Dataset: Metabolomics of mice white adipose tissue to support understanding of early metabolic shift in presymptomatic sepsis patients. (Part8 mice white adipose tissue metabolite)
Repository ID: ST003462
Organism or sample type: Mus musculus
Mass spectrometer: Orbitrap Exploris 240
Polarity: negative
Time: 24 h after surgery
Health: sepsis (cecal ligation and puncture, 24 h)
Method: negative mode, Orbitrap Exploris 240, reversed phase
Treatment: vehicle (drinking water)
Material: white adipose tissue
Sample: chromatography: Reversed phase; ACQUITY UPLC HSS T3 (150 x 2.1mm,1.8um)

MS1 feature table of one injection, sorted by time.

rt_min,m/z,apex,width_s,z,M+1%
1.27,181.072,1.3e5,3,-,-
1.27,343.997,1.1e5,4,-,-
1.27,71.014,9.5e4,4,-,-
1.27,113.024,8.1e4,5,-,-
1.27,329.819,7.1e4,2,-,-
1.27,143.035,4.4e4,4,-,-
1.28,119.035,1.5e5,3,-,-
1.28,101.024,1.1e5,5,-,-
1.28,161.045,8.3e4,7,-,-
1.28,209.067,6.4e4,3,-,-
1.28,279.005,5.6e4,3,-,-
1.28,339.026,5.2e4,3,-,-
1.28,239.881,4.4e4,3,-,-
1.28,190.842,4.1e4,2,-,-
1.28,176.979,3.3e4,3,-,-
1.29,87.009,5.3e4,8,-,-
1.29,162.077,4.1e4,3,-,-
1.29,330.078,4.0e4,3,-,-
1.29,152.979,3.4e4,3,-,-
1.29,203.067,3.4e4,3,-,-
1.30,134.988,1.0e5,4,-,-
1.30,174.088,9.4e4,3,-,-
1.30,138.907,8.7e4,3,-,-
1.30,131.083,8.4e4,3,-,-
1.30,92.920,6.1e4,3,-,-
1.30,145.941,4.7e4,32,-,-
1.30,277.973,3.9e4,5,-,-
1.30,130.875,3.9e4,3,-,-
1.30,174.865,3.8e4,3,-,-
1.31,303.921,1.7e5,3,-,-
1.31,227.894,1.6e5,3,-,-
1.31,187.873,1.1e5,4,-,-
1.31,305.918,1.1e5,3,-,-
1.31,219.863,1.1e5,3,-,-
1.31,165.844,9.6e4,3,-,-
1.31,229.874,9.1e4,3,-,-
1.31,123.878,5.4e4,2,-,-
1.31,213.873,4.4e4,4,-,-
1.31,297.955,3.6e4,2,-,-
1.31,323.060,3.6e4,4,-,-
1.31,349.868,3.4e4,3,-,-
1.31,143.884,3.3e4,3,-,-
1.32,189.858,1.2e5,3,-,-
1.32,247.963,1.2e5,3,-,-
1.32,252.778,1.1e5,3,-,-
1.32,158.847,1.1e5,9,-,-
1.32,239.931,9.6e4,4,-,-
1.32,344.948,8.9e4,2,-,-
1.32,201.802,8.8e4,3,-,-
1.32,380.924,7.9e4,2,-,-
1.32,382.921,6.4e4,3,-,-
1.32,346.944,5.9e4,2,-,-
1.32,308.971,5.8e4,4,-,-
1.32,254.775,5.6e4,3,-,-
1.32,141.868,5.5e4,14,-,-
1.34,220.083,1.2e5,5,-,-
1.34,149.045,8.8e4,4,-,-
1.34,293.013,4.3e4,3,-,-
1.34,82.954,4.0e4,3,-,-
1.35,568.165,2.1e5,2,-,-
1.35,152.996,1.8e5,3,1,18
1.35,188.941,1.5e5,5,1,14
1.35,267.945,1.3e5,5,-,-
1.35,284.919,1.2e5,3,-,-
1.35,229.937,1.1e5,5,-,-
1.35,266.088,9.9e4,5,-,-
1.35,377.049,9.7e4,3,-,-
1.35,185.947,9.7e4,5,-,-
1.35,422.107,9.3e4,3,-,-
1.35,143.952,8.4e4,5,-,-
1.35,495.001,7.1e4,3,-,-
1.35,393.034,7.0e4,3,-,-
1.35,361.011,6.7e4,2,-,-
1.35,138.860,5.8e4,18,-,-
1.35,186.934,5.7e4,3,-,-
1.35,175.942,5.5e4,7,-,-
1.35,189.940,5.0e4,3,-,-
1.35,299.919,4.0e4,4,-,-
1.35,387.986,3.9e4,3,-,-
1.35,415.016,3.8e4,3,-,-
1.36,271.915,1.5e5,5,-,-
1.36,282.921,1.5e5,3,-,-
1.36,343.868,1.2e5,3,-,-
1.36,371.895,9.5e4,3,-,-
1.36,259.816,9.3e4,5,-,-
1.36,405.875,9.3e4,3,-,-
1.36,200.881,9.1e4,3,-,-
1.36,332.893,9.0e4,3,-,-
1.36,157.931,8.7e4,5,-,-
1.36,333.050,7.9e4,3,-,-
1.36,395.009,7.8e4,4,-,-
1.36,407.872,6.8e4,3,-,-
1.36,201.071,5.9e4,5,-,-
1.36,524.896,5.1e4,3,-,-
1.36,306.083,4.8e4,3,-,-
1.36,414.968,4.6e4,3,-,-
1.36,253.009,4.0e4,4,-,-
1.36,418.112,4.0e4,3,-,-
1.36,141.936,3.5e4,5,-,-
1.36,226.990,3.1e4,3,-,-
1.37,170.833,1.7e5,14,-,-
1.37,254.986,1.6e5,5,-,-
1.37,168.836,1.1e5,13,-,-
1.37,384.872,6.3e4,3,-,-
1.37,429.869,4.4e4,4,-,-
1.38,189.957,1.8e5,3,-,-
1.38,187.861,1.7e5,9,-,-
1.38,339.838,1.6e5,5,1,21
1.38,225.934,1.0e5,3,-,-
1.38,181.925,9.7e4,4,-,-
1.38,235.962,6.9e4,3,-,-
1.38,219.899,6.9e4,5,-,-
1.38,118.993,4.7e4,12,-,-
1.38,264.925,4.6e4,3,-,-
1.38,335.887,4.5e4,2,-,-
1.38,166.029,4.3e4,3,-,-
1.38,227.931,3.6e4,3,-,-
1.39,349.868,7.7e4,4,-,-
1.39,161.004,5.3e4,3,-,-
1.39,207.009,5.0e4,3,-,-
1.39,315.085,4.2e4,3,-,-
1.39,262.925,4.1e4,3,-,-
1.39,360.082,4.1e4,3,-,-
1.39,213.910,3.6e4,4,-,-
1.40,128.878,2.0e5,5,-,-
1.40,172.868,1.9e5,5,-,-
1.40,180.973,1.3e5,12,-,-
1.40,138.907,6.8e4,5,-,-
1.40,246.955,5.9e4,3,-,-
1.40,92.920,5.0e4,3,-,-
1.40,130.875,3.3e4,4,-,-
1.40,174.865,3.1e4,7,-,-
1.41,238.858,6.8e4,7,-,-
1.41,182.897,5.3e4,6,-,-
1.41,240.855,4.8e4,8,-,-
1.41,197.890,4.2e4,12,-,-
1.41,210.885,4.0e4,10,-,-
1.43,237.924,4.5e4,3,-,-
1.43,254.976,4.5e4,3,-,-
1.43,75.009,3.8e4,47,-,-
1.44,221.842,1.8e5,10,-,-
1.44,219.863,1.7e5,4,-,-
1.44,199.805,1.5e5,7,-,-
1.44,172.830,8.9e4,14,-,-
1.44,347.911,8.8e4,3,-,-
1.44,265.851,5.7e4,14,-,-
1.44,213.889,5.6e4,3,-,-
1.44,349.907,5.1e4,8,-,-
1.44,143.884,5.0e4,9,-,-
1.44,255.840,4.9e4,3,-,-
1.44,329.900,4.8e4,3,-,-
1.44,311.934,4.4e4,8,-,-
1.44,179.842,4.3e4,9,-,-
1.44,253.843,4.2e4,3,-,-
1.44,296.910,4.2e4,3,-,-
1.44,174.829,3.9e4,12,-,-
1.44,229.892,3.5e4,3,-,-
1.45,129.867,1.1e5,9,-,-
1.45,189.870,8.4e4,9,-,-
1.45,153.913,8.3e4,10,-,-
1.45,343.995,8.2e4,12,-,-
1.45,165.844,8.0e4,9,-,-
1.45,213.873,6.9e4,8,-,-
1.45,123.878,6.1e4,10,-,-
1.45,145.881,3.7e4,8,-,-
1.45,177.845,3.7e4,9,-,-
1.45,157.863,3.5e4,4,-,-
1.45,283.856,3.3e4,7,-,-
1.46,111.020,1.2e5,3,-,-
1.47,371.120,2.0e5,3,-,-
1.47,220.083,1.6e5,3,-,-
1.47,361.091,1.5e5,3,-,-
1.47,259.986,1.3e5,3,-,-
1.47,449.979,1.3e5,3,-,-
1.47,142.051,1.0e5,3,-,-
1.47,266.088,7.9e4,3,-,-
1.47,179.056,7.7e4,3,-,-
1.47,249.958,7.6e4,2,-,-
1.47,451.976,7.3e4,3,-,-
1.47,347.995,6.8e4,3,-,-
1.47,460.008,5.6e4,3,-,-
1.47,133.992,5.0e4,3,-,-
1.47,101.024,4.7e4,3,-,-
1.47,384.918,4.3e4,3,-,-
1.47,228.960,3.3e4,12,-,-
1.48,354.976,1.9e5,4,1,13
1.48,308.971,1.7e5,3,1,8
1.48,319.000,1.4e5,3,-,-
1.48,380.924,1.2e5,4,-,-
1.48,382.921,1.1e5,4,-,-
1.48,365.005,1.0e5,3,-,-
1.48,470.037,4.3e4,3,-,-
1.48,212.882,4.0e4,12,-,-
1.48,348.941,3.6e4,3,-,-
1.48,308.099,3.3e4,3,-,-
1.51,187.873,1.3e5,9,-,-
1.51,247.963,1.3e5,3,-,-
1.51,239.930,1.0e5,4,-,-
1.51,149.045,5.7e4,3,-,-
1.51,277.904,3.8e4,3,-,-
